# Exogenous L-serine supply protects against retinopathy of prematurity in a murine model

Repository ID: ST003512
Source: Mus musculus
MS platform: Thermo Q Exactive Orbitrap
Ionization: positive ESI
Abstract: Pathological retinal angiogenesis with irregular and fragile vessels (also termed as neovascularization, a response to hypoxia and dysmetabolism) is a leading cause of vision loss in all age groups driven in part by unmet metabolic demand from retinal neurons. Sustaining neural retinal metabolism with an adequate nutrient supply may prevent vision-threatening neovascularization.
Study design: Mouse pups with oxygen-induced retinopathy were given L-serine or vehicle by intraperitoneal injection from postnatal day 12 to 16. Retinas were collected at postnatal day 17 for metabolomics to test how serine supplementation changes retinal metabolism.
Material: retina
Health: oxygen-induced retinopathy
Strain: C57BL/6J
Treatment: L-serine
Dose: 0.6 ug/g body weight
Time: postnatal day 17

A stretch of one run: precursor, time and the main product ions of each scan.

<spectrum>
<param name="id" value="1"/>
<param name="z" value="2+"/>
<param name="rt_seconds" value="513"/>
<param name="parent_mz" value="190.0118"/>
<mz_values>61.2303 62.2164 64.0914 64.3035 69.8957 74.1123 78.3612 82.3333 82.5395 84.6825 86.1579 88.4577 88.4631 116.0706</mz_values>
<intensity_values>67 92 76 57 98 61 100 71 76 84 61 68 66 66</intensity_values>
</spectrum>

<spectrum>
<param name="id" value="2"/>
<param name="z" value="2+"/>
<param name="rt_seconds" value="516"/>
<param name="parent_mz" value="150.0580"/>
<mz_values>56.0501 61.0113 61.4940 61.6260 65.7289 74.0242 74.0605 87.0267 88.4575 102.0555 104.0532 115.5372 133.0318 150.0580</mz_values>
<intensity_values>100 77 3 3 2 5 5 7 3 17 54 2 35 6</intensity_values>
</spectrum>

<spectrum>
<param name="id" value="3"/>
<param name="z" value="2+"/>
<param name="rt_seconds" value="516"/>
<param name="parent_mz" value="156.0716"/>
<mz_values>58.8026 60.0572 60.7069 62.7099 63.0180 69.8962 78.3585 88.3980 90.4912 91.0400 107.0656 109.0635 138.0484 156.0722</mz_values>
<intensity_values>5 100 5 4 67 4 4 4 4 7 12 54 28 5</intensity_values>
</spectrum>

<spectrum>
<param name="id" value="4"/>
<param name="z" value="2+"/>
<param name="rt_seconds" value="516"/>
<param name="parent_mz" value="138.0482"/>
<mz_values>61.0022 62.2158 62.5695 62.7295 63.0179 63.6697 78.3587 84.6853 88.4599 91.0402 100.6485 115.5399 133.9990 138.0483</mz_values>
<intensity_values>18 23 15 15 100 18 28 25 21 99 14 18 14 52</intensity_values>
</spectrum>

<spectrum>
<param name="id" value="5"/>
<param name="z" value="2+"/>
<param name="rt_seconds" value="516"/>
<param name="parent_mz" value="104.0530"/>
<mz_values>56.0501 58.9264 61.0113 62.2174 62.9297 62.9779 78.3563 88.4587</mz_values>
<intensity_values>33 2 100 2 18 2 2 2</intensity_values>
</spectrum>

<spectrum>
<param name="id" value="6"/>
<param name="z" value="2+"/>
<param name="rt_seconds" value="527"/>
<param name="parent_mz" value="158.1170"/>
<mz_values>57.2831 58.0658 61.2309 61.4953 62.2144 62.2972 62.8408 69.8929 78.3601 82.7484 84.6799 88.4591 133.9930 158.1174</mz_values>
<intensity_values>9 11 9 10 11 10 11 10 11 9 10 12 9 100</intensity_values>
</spectrum>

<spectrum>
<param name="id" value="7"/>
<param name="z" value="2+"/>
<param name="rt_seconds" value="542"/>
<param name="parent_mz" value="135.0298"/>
<mz_values>54.0864 56.3993 56.5170 60.4482 61.4289 62.2162 62.5664 62.5695 63.2525 69.8671 78.3561 84.6834 88.4585 153.0406</mz_values>
<intensity_values>24 26 26 40 26 36 25 23 30 24 53 37 25 100</intensity_values>
</spectrum>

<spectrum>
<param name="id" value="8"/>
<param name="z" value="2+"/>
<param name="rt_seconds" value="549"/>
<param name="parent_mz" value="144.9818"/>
<mz_values>58.0659 61.8922 62.2171 62.9297 63.8109 69.8679 69.8946 78.3272 78.3595 84.6406 84.6834 115.5357 121.9660 157.2590</mz_values>
<intensity_values>15 15 18 100 17 16 19 18 18 16 20 16 68 16</intensity_values>
</spectrum>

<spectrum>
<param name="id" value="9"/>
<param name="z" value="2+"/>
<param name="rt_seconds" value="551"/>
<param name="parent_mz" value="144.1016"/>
<mz_values>58.0658 61.0970 61.1001 62.0963 62.2155 78.3590 81.5199 84.0812 84.6844 87.2679 100.6468 102.4398 144.1018 157.2603</mz_values>
<intensity_values>32 6 4 5 8 7 6 15 5 5 5 5 100 5</intensity_values>
</spectrum>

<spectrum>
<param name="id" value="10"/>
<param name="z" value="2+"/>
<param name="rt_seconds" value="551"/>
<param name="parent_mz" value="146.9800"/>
<mz_values>60.7707 62.7075 64.9278 69.0339 78.3597 84.6836 88.4617 100.6495 115.5405 123.9641 134.0005 134.4015 157.2658 165.0215</mz_values>
<intensity_values>27 27 83 89 28 44 28 28 32 100 28 27 27 39</intensity_values>
</spectrum>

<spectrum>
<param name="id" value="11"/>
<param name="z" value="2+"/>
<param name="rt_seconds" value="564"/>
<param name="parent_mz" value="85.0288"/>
<mz_values>56.9279 57.0341 60.3184 60.9675 61.7608 62.2169 62.8424 67.6155 78.3616 85.0289 88.3984 88.4639 89.0891 99.7418</mz_values>
<intensity_values>3 20 3 3 3 3 3 4 4 100 3 3 3 3</intensity_values>
</spectrum>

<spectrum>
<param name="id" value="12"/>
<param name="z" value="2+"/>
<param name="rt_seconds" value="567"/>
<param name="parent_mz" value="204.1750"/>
<mz_values>57.0343 60.0814 85.0289 144.1021 145.0494</mz_values>
<intensity_values>3 22 100 3 14</intensity_values>
</spectrum>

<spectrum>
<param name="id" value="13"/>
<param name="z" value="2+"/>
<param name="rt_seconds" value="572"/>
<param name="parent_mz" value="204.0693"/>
<mz_values>57.0341 58.0657 60.0814 85.0289 144.1015 145.0493</mz_values>
<intensity_values>3 2 21 100 2 13</intensity_values>
</spectrum>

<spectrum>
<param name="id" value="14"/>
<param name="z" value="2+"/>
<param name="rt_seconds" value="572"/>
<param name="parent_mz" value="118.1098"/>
<mz_values>58.0658 59.0736</mz_values>
<intensity_values>100 65</intensity_values>
</spectrum>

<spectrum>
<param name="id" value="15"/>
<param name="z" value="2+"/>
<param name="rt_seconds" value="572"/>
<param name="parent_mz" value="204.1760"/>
<mz_values>60.0814 85.0289 144.1019 145.0493 214.5631</mz_values>
<intensity_values>25 100 2 15 3</intensity_values>
</spectrum>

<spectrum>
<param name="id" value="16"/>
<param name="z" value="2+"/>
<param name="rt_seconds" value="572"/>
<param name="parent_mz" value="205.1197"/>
<mz_values>57.0341 60.0814 61.0848 69.8949 78.3572 78.3616 85.0289 86.0322 145.0494 145.1054 146.0528 214.5592</mz_values>
<intensity_values>2 27 13 2 2 2 100 72 9 2 14 2</intensity_values>
</spectrum>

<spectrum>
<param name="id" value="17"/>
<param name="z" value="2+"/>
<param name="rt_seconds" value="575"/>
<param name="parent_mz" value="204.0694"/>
<mz_values>57.0341 60.0814 85.0289 144.1014 145.0494</mz_values>
<intensity_values>2 22 100 2 14</intensity_values>
</spectrum>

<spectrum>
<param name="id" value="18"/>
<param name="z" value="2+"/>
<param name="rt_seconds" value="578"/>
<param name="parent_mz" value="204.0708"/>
<mz_values>57.0341 60.0814 85.0289 144.1019 145.0495 214.5864</mz_values>
<intensity_values>4 22 100 2 12 3</intensity_values>
</spectrum>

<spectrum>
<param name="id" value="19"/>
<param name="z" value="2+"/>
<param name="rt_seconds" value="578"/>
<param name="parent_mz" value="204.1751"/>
<mz_values>57.0342 58.0661 60.0814 85.0289 144.1017 145.0495 215.9291</mz_values>
<intensity_values>3 2 21 100 3 13 3</intensity_values>
</spectrum>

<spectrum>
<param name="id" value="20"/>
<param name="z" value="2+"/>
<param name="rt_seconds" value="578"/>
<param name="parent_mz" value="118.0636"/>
<mz_values>58.0658 59.0736</mz_values>
<intensity_values>100 66</intensity_values>
</spectrum>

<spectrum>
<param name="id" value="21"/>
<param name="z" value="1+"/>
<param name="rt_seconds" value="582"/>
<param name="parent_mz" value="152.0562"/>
<mz_values>59.9349 61.8944 62.0948 90.0179 95.0579 110.0355 125.1558 128.0456 133.9991 152.0565</mz_values>
<intensity_values>8 6 7 5 5 9 5 11 7 100</intensity_values>
</spectrum>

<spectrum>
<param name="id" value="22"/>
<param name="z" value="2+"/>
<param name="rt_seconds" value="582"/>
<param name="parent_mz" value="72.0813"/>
<mz_values>53.0393 55.0549 56.0502 57.0580 72.0814</mz_values>
<intensity_values>5 100 9 44 66</intensity_values>
</spectrum>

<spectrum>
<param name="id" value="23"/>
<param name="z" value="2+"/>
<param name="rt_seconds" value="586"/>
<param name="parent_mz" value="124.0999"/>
<mz_values>59.0683 59.1761 61.4939 62.1628 62.2167 67.4615 69.8678 77.0918 78.3570 84.6841 88.4578 100.6458 115.5367 133.9950</mz_values>
<intensity_values>38 6 9 7 6 5 6 100 8 6 5 6 6 6</intensity_values>
</spectrum>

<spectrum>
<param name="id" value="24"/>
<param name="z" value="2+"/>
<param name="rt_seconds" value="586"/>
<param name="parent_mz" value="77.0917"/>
<mz_values>57.0527 59.0683 60.0572 61.0650 77.0918</mz_values>
<intensity_values>4 100 5 29 38</intensity_values>
</spectrum>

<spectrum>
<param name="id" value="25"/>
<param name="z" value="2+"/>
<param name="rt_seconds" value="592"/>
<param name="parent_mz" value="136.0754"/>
<mz_values>60.3191 62.2177 62.7027 65.0391 65.2354 78.3577 84.6852 88.4581 91.0546 100.6452 107.0492 118.0650 119.0492 136.0756</mz_values>
<intensity_values>2 2 3 8 3 3 3 3 100 2 7 3 25 24</intensity_values>
</spectrum>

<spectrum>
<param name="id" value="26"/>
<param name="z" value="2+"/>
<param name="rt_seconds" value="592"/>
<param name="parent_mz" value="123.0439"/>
<mz_values>53.0391 60.7067 60.9674 61.2308 61.3618 61.6274 67.0550 78.3581 84.6842 88.4588 95.0495 105.0449 123.0442 133.9922</mz_values>
<intensity_values>6 4 4 4 5 5 4 5 5 6 100 11 18 5</intensity_values>
</spectrum>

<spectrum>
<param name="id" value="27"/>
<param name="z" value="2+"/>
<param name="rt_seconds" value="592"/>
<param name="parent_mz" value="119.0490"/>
<mz_values>56.0582 58.0659 59.0692 59.0734 60.0770 63.8099 65.0393 72.0812 73.0845 84.6856 88.4621 91.0547 115.5370 119.0492</mz_values>
<intensity_values>10 8 12 8 9 5 33 10 24 6 7 100 6 18</intensity_values>
</spectrum>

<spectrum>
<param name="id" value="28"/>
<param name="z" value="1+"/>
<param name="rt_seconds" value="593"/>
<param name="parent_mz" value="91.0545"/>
<mz_values>58.0660 61.8938 64.0237 64.0920 65.0393 91.0547</mz_values>
<intensity_values>10 13 7 8 38 100</intensity_values>
</spectrum>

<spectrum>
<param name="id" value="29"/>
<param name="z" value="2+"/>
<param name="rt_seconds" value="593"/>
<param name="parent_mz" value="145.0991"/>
<mz_values>61.2302 61.4940 62.2175 62.2971 62.9297 63.5316 64.2324 84.6841 88.4606 98.0782 100.6473 121.9663 127.0761 145.0995</mz_values>
<intensity_values>16 17 20 17 56 18 16 17 16 100 17 50 30 44</intensity_values>
</spectrum>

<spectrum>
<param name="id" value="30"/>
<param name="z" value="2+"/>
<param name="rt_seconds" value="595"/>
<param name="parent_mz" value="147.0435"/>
<mz_values>60.3201 61.2296 62.7067 64.9279 65.0392 69.0342 69.8965 78.3583 88.4619 91.0547 115.5399 119.0490 123.9639 147.0436</mz_values>
<intensity_values>17 28 19 46 28 35 17 27 18 69 17 100 38 25</intensity_values>
</spectrum>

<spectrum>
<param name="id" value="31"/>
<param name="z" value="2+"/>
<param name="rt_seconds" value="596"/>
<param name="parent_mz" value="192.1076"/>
<mz_values>62.2164 62.2964 62.7038 69.8939 84.6842 98.0780 101.0698 114.0730 127.0758 130.0675 145.0994 156.0744 174.0846 192.1084</mz_values>
<intensity_values>6 4 4 4 5 55 23 5 20 29 100 16 46 9</intensity_values>
</spectrum>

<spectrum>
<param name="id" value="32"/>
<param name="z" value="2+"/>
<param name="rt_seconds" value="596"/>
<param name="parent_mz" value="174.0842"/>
<mz_values>58.0655 60.7042 61.4944 78.3589 84.6795 89.7850 98.0778 100.6470 101.0695 111.0648 127.0762 130.0674 133.9965 156.0737</mz_values>
<intensity_values>10 9 12 13 12 9 23 10 66 12 38 100 10 26</intensity_values>
</spectrum>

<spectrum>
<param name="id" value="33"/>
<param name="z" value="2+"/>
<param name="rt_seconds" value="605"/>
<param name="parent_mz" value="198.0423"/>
<mz_values>58.3095 61.4940 69.8913 70.0656 78.3588 84.6814 88.4585 100.6447 133.9970 152.0375 174.9717 198.0419 215.1838 215.2074</mz_values>
<intensity_values>7 9 8 19 9 10 12 7 8 100 8 9 10 12</intensity_values>
</spectrum>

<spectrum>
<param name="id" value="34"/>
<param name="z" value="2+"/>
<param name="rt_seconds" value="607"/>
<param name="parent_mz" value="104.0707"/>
<mz_values>58.0658 62.9296 104.0709</mz_values>
<intensity_values>100 3 5</intensity_values>
</spectrum>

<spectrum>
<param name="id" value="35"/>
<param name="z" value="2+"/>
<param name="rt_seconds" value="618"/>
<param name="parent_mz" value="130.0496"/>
<mz_values>56.0503 60.4477 62.1617 62.2146 63.1148 69.8943 78.3596 84.0449 84.0813 84.6829 87.0429 130.0500 133.9274 133.9965</mz_values>
<intensity_values>12 4 2 3 3 3 3 38 100 3 3 4 3 3</intensity_values>
</spectrum>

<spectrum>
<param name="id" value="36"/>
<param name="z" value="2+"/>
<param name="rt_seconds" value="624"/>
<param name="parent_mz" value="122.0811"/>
<mz_values>56.0503 57.0341 57.8232 58.5542 60.1901 62.1615 62.2158 69.8943 73.9222 78.3609 84.6835 88.4586 100.6495 133.9983</mz_values>
<intensity_values>100 60 50 53 56 51 64 82 48 58 83 47 59 77</intensity_values>
</spectrum>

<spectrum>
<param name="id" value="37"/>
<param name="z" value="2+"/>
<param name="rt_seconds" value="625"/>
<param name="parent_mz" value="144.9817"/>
<mz_values>56.5168 58.0666 61.3616 61.8932 62.2165 62.9297 63.3930 78.3282 78.3602 83.7912 84.6823 88.4598 121.9662 133.9984</mz_values>
<intensity_values>10 13 9 14 10 94 14 10 14 10 14 12 100 10</intensity_values>
</spectrum>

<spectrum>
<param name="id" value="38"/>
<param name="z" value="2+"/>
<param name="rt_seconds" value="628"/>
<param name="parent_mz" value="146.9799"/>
<mz_values>60.7072 61.2304 62.2165 62.7055 64.5180 64.9279 69.0343 69.8927 78.3569 84.6832 90.4926 115.5421 123.9647 134.0000</mz_values>
<intensity_values>27 28 25 28 25 94 73 25 39 30 28 28 100 28</intensity_values>
</spectrum>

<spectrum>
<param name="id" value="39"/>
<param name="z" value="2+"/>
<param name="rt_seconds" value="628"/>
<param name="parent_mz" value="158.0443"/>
<mz_values>60.0451 62.2179 70.0294 70.0658 74.0242 78.3589 84.6812 88.0398 88.4595 99.0081 100.6460 112.0870 115.5359 116.0346</mz_values>
<intensity_values>24 6 16 19 7 6 6 100 8 14 6 13 6 6</intensity_values>
</spectrum>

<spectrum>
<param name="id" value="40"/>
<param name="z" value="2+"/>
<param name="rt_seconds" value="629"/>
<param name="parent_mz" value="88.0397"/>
<mz_values>56.7510 60.9663 61.4942 62.2177 62.9783 64.5173 69.8916 78.3550 78.3596 84.6867 88.0398 90.4902 91.9297 100.6466</mz_values>
<intensity_values>7 6 12 8 7 6 6 6 9 6 100 8 6 9</intensity_values>
</spectrum>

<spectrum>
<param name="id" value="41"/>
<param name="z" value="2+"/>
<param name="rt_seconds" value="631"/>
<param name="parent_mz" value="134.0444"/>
<mz_values>58.8035 59.3650 59.9346 62.2157 62.5692 63.8117 69.8932 74.0243 78.3579 84.6823 88.0397 100.6149 116.0340 137.2236</mz_values>
<intensity_values>3 3 3 4 4 2 4 100 4 4 52 3 4 2</intensity_values>
</spectrum>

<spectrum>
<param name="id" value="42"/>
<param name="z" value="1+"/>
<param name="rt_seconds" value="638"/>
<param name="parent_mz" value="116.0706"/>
<mz_values>70.0657 116.0707</mz_values>
<intensity_values>100 8</intensity_values>
</spectrum>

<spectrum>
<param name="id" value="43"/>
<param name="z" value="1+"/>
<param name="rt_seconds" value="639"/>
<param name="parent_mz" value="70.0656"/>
<mz_values>68.0501 70.0657</mz_values>
<intensity_values>2 100</intensity_values>
</spectrum>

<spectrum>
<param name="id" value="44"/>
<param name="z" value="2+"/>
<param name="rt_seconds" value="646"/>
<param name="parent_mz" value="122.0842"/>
<mz_values>75.0761 122.0845</mz_values>
<intensity_values>100 9</intensity_values>
</spectrum>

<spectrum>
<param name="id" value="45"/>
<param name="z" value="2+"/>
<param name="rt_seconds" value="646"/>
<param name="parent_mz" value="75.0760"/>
<mz_values>59.3019 63.2534 69.8941 73.0605 75.0761 78.3593 84.6809</mz_values>
<intensity_values>1 1 1 2 100 1 1</intensity_values>
</spectrum>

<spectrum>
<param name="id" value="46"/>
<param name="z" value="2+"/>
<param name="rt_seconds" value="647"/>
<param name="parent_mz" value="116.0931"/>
<mz_values>70.0657</mz_values>
<intensity_values>100</intensity_values>
</spectrum>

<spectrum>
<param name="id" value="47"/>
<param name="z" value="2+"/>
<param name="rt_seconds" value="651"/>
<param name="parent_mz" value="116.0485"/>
<mz_values>70.0657</mz_values>
<intensity_values>100</intensity_values>
</spectrum>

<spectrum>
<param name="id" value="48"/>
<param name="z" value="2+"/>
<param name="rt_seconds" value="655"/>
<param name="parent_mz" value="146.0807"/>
<mz_values>59.7450 60.7078 62.2146 62.7060 69.8932 78.3575 81.1156 88.4583 100.0760 100.6453 115.5363 146.0811 157.2561 157.2689</mz_values>
<intensity_values>16 16 16 18 16 23 17 21 100 17 16 23 16 19</intensity_values>
</spectrum>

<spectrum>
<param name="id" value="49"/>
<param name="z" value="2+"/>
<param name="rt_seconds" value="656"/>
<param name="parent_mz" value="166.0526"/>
<mz_values>56.0501 56.0530 60.7078 60.9665 61.4940 63.2531 63.3924 64.5165 74.0242 75.0268 78.3600 84.6814 102.0548 166.0522</mz_values>
<intensity_values>55 16 19 17 17 17 15 14 100 30 17 21 16 18</intensity_values>
</spectrum>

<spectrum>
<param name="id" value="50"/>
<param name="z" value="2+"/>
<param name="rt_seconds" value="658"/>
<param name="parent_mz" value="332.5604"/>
<mz_values>56.6332 61.6259 62.2164 69.8943 78.3595 81.5187 84.6834 123.0553 133.9927 136.0611 211.7644 211.7901 353.8338 462.1517</mz_values>
<intensity_values>35 27 28 24 25 26 32 71 24 56 65 100 25 24</intensity_values>
</spectrum>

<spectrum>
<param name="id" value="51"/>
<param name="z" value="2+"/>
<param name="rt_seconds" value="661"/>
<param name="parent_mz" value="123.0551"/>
<mz_values>61.0976 62.2149 62.2971 62.8411 63.3929 63.8110 69.8947 78.3554 78.3601 80.0499 84.6792 96.0450 123.0554 133.9926</mz_values>
<intensity_values>8 8 6 7 6 7 6 8 7 60 9 25 100 6</intensity_values>
</spectrum>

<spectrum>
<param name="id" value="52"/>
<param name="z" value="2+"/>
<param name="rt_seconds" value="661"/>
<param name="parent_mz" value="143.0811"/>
<mz_values>56.0503 60.0621 62.2160 62.8411 65.5244 68.0500 69.8930 78.3592 88.4569 97.0764 115.5405 133.9924 143.0815 157.2611</mz_values>
<intensity_values>14 11 14 12 11 58 10 12 12 100 9 11 72 11</intensity_values>
</spectrum>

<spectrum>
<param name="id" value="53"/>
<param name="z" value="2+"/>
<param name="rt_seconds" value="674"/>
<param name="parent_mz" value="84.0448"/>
<mz_values>56.0501 57.5814 62.2173 65.3796 69.8944 78.3582 84.0449 88.4583 100.6447</mz_values>
<intensity_values>87 2 2 2 2 2 100 2 2</intensity_values>
</spectrum>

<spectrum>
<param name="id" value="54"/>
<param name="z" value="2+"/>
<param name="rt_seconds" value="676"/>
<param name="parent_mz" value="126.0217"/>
<mz_values>60.3191 61.2286 62.0952 62.2172 62.4328 69.8926 78.3258 78.3568 84.6851 88.4579 89.7851 100.6443 108.0117 126.0220</mz_values>
<intensity_values>3 4 4 5 4 4 4 6 4 4 3 4 69 100</intensity_values>
</spectrum>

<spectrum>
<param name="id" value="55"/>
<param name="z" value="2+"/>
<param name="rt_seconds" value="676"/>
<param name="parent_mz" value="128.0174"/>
<mz_values>59.0514 60.5771 60.7070 62.2154 62.7300 63.6713 64.2315 69.8945 78.3565 84.6828 88.4590 100.6480 110.0077 128.0177</mz_values>
<intensity_values>6 6 6 6 7 6 6 8 7 7 6 6 64 100</intensity_values>
</spectrum>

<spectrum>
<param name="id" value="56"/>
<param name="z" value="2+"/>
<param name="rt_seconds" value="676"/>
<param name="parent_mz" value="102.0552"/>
<mz_values>56.0502 59.3000 59.8069 62.2156 63.2549 63.8115 65.7545 78.3564 84.0449 84.6808 85.0289 88.4586 88.4668 115.5397</mz_values>
<intensity_values>86 3 3 4 3 3 3 3 100 3 3 3 3 3</intensity_values>
</spectrum>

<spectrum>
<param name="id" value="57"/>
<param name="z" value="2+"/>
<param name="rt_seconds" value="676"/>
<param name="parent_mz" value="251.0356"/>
<mz_values>60.1903 62.2136 62.5663 62.5694 62.7299 69.8678 69.8915 78.3581 84.6795 88.4564 100.6470 108.0115 126.0220 215.4056</mz_values>
<intensity_values>3 3 2 3 3 2 2 3 2 3 2 7 100 4</intensity_values>
</spectrum>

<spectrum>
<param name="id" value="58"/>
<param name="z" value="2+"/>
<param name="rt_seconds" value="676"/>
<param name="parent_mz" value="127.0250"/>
<mz_values>58.5555 60.7074 61.7601 62.0945 62.2161 63.8110 69.8912 70.2817 78.3574 84.6796 88.4604 100.6442 109.0161 127.0249</mz_values>
<intensity_values>15 12 13 14 20 15 18 12 26 13 13 13 57 100</intensity_values>
</spectrum>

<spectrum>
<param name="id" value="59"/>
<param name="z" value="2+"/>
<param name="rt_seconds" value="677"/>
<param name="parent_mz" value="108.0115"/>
<mz_values>60.3181 60.4473 61.0990 61.2302 62.2179 62.2985 62.7065 69.8920 78.3581 84.6811 84.6862 92.9048 100.6447 115.5371</mz_values>
<intensity_values>78 67 81 62 67 87 63 92 100 64 64 60 74 66</intensity_values>
</spectrum>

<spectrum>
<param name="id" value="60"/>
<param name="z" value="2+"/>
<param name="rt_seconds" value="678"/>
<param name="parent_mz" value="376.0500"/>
<mz_values>60.4462 62.1628 63.1158 69.0122 78.3261 78.3585 84.6837 88.4569 100.6466 115.5406 126.0218 133.9937 210.2028 210.2285</mz_values>
<intensity_values>16 15 20 17 16 22 24 16 16 19 17 20 100 72</intensity_values>
</spectrum>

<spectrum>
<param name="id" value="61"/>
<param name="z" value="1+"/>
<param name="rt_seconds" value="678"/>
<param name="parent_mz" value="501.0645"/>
<mz_values>59.9339 99.1068 108.0114 126.0220 198.8989 251.0359 353.8280 376.0488 452.2381</mz_values>
<intensity_values>9 6 13 100 6 64 8 19 7</intensity_values>
</spectrum>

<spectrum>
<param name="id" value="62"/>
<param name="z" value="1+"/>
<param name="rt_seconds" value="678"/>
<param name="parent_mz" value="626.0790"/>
<mz_values>64.0928 69.8936 69.9672 126.0220 133.9971 187.1510 203.2320 251.0360 302.0255 353.8438 376.0518 438.4071 462.1248 538.5573</mz_values>
<intensity_values>18 28 17 100 20 19 17 56 16 15 18 20 19 18</intensity_values>
</spectrum>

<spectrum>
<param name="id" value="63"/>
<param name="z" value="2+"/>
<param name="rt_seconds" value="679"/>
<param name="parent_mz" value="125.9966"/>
<mz_values>57.1050 58.9271 60.7074 61.8941 62.2166 69.8937 78.3558 84.6824 88.3986 88.4590 90.4910 90.7282 108.0117 133.9968</mz_values>
<intensity_values>5 4 5 5 6 4 4 5 4 5 5 4 100 5</intensity_values>
</spectrum>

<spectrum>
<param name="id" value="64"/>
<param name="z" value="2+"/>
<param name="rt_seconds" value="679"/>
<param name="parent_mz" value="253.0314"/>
<mz_values>59.9333 62.5684 62.7285 67.1577 67.2159 78.3578 84.6416 88.4572 90.3009 126.0220 128.0174 144.4159 215.4600 215.4844</mz_values>
<intensity_values>21 33 20 22 18 34 18 30 18 100 72 19 42 33</intensity_values>
</spectrum>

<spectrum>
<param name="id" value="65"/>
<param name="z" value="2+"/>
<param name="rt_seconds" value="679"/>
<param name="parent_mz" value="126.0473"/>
<mz_values>108.0116 108.9955</mz_values>
<intensity_values>100 4</intensity_values>
</spectrum>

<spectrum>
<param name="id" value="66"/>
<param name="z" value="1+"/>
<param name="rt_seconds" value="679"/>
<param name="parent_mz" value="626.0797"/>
<mz_values>60.9657 62.0941 69.8942 98.0296 126.0215 131.8985 133.9951 166.8886 210.0981 251.0361 302.9305 376.0523 462.1744 574.7714</mz_values>
<intensity_values>10 10 11 9 24 9 10 7 100 14 14 17 10 9</intensity_values>
</spectrum>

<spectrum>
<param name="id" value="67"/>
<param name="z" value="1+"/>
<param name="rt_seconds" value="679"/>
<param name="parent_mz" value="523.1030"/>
<mz_values>53.9033 58.9255 73.9925 84.0447 89.0883 126.0215 133.9955 148.0603 210.0830 273.0743 302.9735 353.8402</mz_values>
<intensity_values>6 8 8 34 8 9 8 47 100 24 13 10</intensity_values>
</spectrum>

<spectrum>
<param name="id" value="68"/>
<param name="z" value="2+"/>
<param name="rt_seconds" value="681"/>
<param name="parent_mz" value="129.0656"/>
<mz_values>59.1143 61.2289 62.1610 62.2167 63.8108 64.0917 78.3574 83.0608 83.7912 88.4575 89.3192 100.0397 100.6427 129.0659</mz_values>
<intensity_values>13 12 11 18 12 12 19 100 12 15 10 14 13 24</intensity_values>
</spectrum>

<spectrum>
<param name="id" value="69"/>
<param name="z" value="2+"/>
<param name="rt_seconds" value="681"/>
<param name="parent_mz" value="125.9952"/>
<mz_values>59.9343 62.2156 62.5659 62.5691 63.8101 64.0920 69.8689 69.8956 78.3578 84.6800 88.4606 99.7257 108.0116 115.5368</mz_values>
<intensity_values>5 7 5 7 5 5 5 5 7 5 8 4 100 5</intensity_values>
</spectrum>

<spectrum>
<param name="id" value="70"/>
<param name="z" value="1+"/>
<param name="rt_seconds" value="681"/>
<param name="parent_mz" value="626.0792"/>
<mz_values>59.0505 69.8918 73.9918 117.9091 126.0218 133.9947 141.8373 158.9205 187.1425 198.8563 215.8094 251.0358 353.8481 376.0480</mz_values>
<intensity_values>27 45 28 23 100 26 26 26 27 25 53 53 30 51</intensity_values>
</spectrum>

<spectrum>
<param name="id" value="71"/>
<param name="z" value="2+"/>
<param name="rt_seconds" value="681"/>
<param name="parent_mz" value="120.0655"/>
<mz_values>56.0502 56.7513 60.9678 61.4953 61.8937 62.2157 66.0305 66.7068 69.8944 74.0608 78.3576 84.6818 88.4563 100.6475</mz_values>
<intensity_values>100 13 20 16 18 17 13 13 16 79 25 16 15 17</intensity_values>
</spectrum>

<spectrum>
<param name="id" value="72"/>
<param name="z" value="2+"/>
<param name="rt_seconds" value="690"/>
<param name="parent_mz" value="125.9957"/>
<mz_values>58.3097 58.9264 59.0519 62.0965 62.7310 63.5313 78.3584 84.6806 87.0434 87.2653 88.4609 100.6097 108.0116 115.5375</mz_values>
<intensity_values>5 5 6 5 5 5 7 9 5 5 6 5 100 4</intensity_values>
</spectrum>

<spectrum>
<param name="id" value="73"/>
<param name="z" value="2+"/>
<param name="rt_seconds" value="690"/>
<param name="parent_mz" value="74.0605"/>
<mz_values>56.0501 56.9860 57.0341 59.4271 62.0957 62.2143 62.3648 63.1155 69.8959 74.0606 78.3585 84.6826 88.3987 88.4618</mz_values>
<intensity_values>100 3 24 3 4 3 3 4 4 57 3 3 3 4</intensity_values>
</spectrum>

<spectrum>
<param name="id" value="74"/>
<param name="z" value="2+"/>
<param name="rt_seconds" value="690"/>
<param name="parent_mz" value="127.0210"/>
<mz_values>60.8367 60.9677 61.6263 62.0970 62.2166 62.4329 62.5679 64.2341 78.3254 78.3555 84.6827 88.4550 109.0160 127.0245</mz_values>
<intensity_values>17 17 15 15 14 12 12 13 12 17 13 13 55 100</intensity_values>
</spectrum>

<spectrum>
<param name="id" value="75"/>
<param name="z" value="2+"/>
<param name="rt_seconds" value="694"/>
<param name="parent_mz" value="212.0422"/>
<mz_values>62.2145 69.8931 84.6805 90.0554 100.6456 114.0664 122.9951 123.9797 167.0208 194.0320 195.0162 212.0429 214.3053 214.3295</mz_values>
<intensity_values>8 8 8 100 8 72 18 25 7 7 12 71 9 11</intensity_values>
</spectrum>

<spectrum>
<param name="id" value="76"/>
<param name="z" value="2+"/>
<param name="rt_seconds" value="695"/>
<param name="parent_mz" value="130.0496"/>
<mz_values>56.0501 60.8372 60.9669 61.0982 61.2299 62.2979 62.8421 78.3588 84.0449 84.6795 84.6843 88.4609 130.0498</mz_values>
<intensity_values>10 2 2 2 2 2 2 2 100 2 2 3 7</intensity_values>
</spectrum>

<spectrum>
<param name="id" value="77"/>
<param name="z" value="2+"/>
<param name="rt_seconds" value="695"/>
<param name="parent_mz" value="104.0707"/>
<mz_values>54.0330 58.3098 60.0617 61.2296 61.6272 61.8941 62.2147 62.4328 62.7040 62.9298 63.5312 66.8569 78.3581 87.2661</mz_values>
<intensity_values>55 55 68 100 69 60 72 59 62 90 60 60 85 65</intensity_values>
</spectrum>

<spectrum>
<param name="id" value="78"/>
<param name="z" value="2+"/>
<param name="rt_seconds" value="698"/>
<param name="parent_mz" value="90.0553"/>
<mz_values>56.7508 58.5562 62.0980 62.2178 62.7282 63.3929 63.6721 69.8941 72.0812 78.3259 78.3570 84.6847 90.0552 100.6471</mz_values>
<intensity_values>54 46 47 56 48 67 46 50 89 52 65 77 100 64</intensity_values>
</spectrum>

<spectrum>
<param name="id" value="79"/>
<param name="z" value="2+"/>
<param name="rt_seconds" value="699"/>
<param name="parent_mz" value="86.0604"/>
<mz_values>58.0658 59.8054 62.2146 62.7297 63.2536 67.6158 68.0501 69.8669 69.9191 78.3549 78.3594 81.7216 86.0605 88.4586</mz_values>
<intensity_values>35 3 3 4 3 3 100 3 3 3 5 3 43 3</intensity_values>
</spectrum>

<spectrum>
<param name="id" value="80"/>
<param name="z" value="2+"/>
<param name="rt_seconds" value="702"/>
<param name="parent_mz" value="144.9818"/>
<mz_values>58.8026 59.9326 61.0995 61.2305 62.2163 62.9297 69.8937 78.3578 81.4152 84.6843 88.4578 100.6438 121.9664 157.2589</mz_values>
<intensity_values>10 10 12 22 19 100 14 17 10 12 10 12 86 11</intensity_values>
</spectrum>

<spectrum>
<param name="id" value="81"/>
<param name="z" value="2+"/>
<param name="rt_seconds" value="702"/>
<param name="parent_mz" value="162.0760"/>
<mz_values>57.0341 58.0658 59.0736 60.0814 62.2147 64.2333 78.3593 84.6821 85.0289 98.0608 102.0917 103.0392 115.5353 157.2584</mz_values>
<intensity_values>11 13 5 100 3 2 2 3 32 2 26 59 2 3</intensity_values>
</spectrum>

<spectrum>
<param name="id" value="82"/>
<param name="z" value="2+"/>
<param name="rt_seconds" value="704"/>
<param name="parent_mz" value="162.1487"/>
<mz_values>57.0342 58.0657 59.0736 60.0814 60.9669 61.4938 62.0946 62.2167 62.7063 78.3588 85.0288 88.4578 102.0917 103.0393</mz_values>
<intensity_values>15 14 8 100 4 4 3 4 3 5 39 4 30 66</intensity_values>
</spectrum>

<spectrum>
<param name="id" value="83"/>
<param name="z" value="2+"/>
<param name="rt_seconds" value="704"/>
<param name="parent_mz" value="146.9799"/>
<mz_values>61.8931 62.0278 62.2173 63.1161 63.3915 64.9280 69.0341 78.3575 84.6850 88.4613 95.9286 100.6461 123.9644 133.9953</mz_values>
<intensity_values>31 26 41 29 34 100 53 45 40 26 30 39 97 30</intensity_values>
</spectrum>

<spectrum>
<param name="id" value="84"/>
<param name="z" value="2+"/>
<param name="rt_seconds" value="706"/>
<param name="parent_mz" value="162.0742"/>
<mz_values>57.0342 58.0657 59.0736 60.0814 85.0289 102.0916 103.0392</mz_values>
<intensity_values>10 12 7 100 35 29 67</intensity_values>
</spectrum>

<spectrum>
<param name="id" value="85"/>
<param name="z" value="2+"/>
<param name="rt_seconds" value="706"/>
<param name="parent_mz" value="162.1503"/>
<mz_values>57.0341 58.0658 59.0736 60.0814 85.0289 102.0916 103.0392</mz_values>
<intensity_values>9 11 6 100 35 28 70</intensity_values>
</spectrum>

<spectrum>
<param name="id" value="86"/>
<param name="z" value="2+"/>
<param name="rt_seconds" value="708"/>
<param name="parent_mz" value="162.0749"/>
<mz_values>57.0342 58.0658 59.0736 60.0814 62.2164 64.5157 78.3586 84.6832 85.0289 100.6461 102.0917 103.0393 115.5395 157.2594</mz_values>
<intensity_values>9 8 6 100 4 3 4 5 29 3 28 66 4 3</intensity_values>
</spectrum>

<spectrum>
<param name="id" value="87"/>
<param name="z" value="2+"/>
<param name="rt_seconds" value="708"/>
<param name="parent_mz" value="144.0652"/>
<mz_values>55.0187 61.4930 62.2161 62.5681 62.8422 69.8926 70.0660 78.3259 78.3551 78.3596 88.4586 91.6845 98.0605 100.6436</mz_values>
<intensity_values>39 18 25 25 22 20 26 16 19 19 16 17 100 20</intensity_values>
</spectrum>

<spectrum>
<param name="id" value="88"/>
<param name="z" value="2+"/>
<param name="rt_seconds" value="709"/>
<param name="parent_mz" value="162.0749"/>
<mz_values>57.0341 58.0658 59.0735 60.0814 85.0289 102.0916 103.0392</mz_values>
<intensity_values>11 12 7 100 38 29 71</intensity_values>
</spectrum>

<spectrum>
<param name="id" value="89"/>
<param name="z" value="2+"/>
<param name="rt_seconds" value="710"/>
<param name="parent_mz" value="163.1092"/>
<mz_values>57.0341 58.0375 58.0657 60.0814 61.0847 61.2299 78.3605 85.0288 86.0322 102.0919 103.0393 103.0949 104.0426 115.5402</mz_values>
<intensity_values>12 9 10 100 69 8 9 30 35 9 48 30 61 7</intensity_values>
</spectrum>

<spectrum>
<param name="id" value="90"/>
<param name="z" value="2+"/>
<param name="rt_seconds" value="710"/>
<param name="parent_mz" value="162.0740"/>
<mz_values>57.0342 58.0658 59.0737 60.0814 62.0971 62.2154 62.4332 69.8973 78.3616 85.0288 88.8579 102.0918 103.0393 115.5457</mz_values>
<intensity_values>16 15 6 100 4 5 4 4 6 36 4 24 68 4</intensity_values>
</spectrum>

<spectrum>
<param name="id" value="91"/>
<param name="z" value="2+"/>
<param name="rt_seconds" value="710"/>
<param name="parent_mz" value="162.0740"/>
<mz_values>57.0342 58.0659 59.0737 60.0814 62.2158 62.7298 78.3596 83.3700 84.6835 85.0289 100.6447 102.0916 103.0393 157.2624</mz_values>
<intensity_values>15 16 8 100 5 4 5 4 5 38 4 32 66 4</intensity_values>
</spectrum>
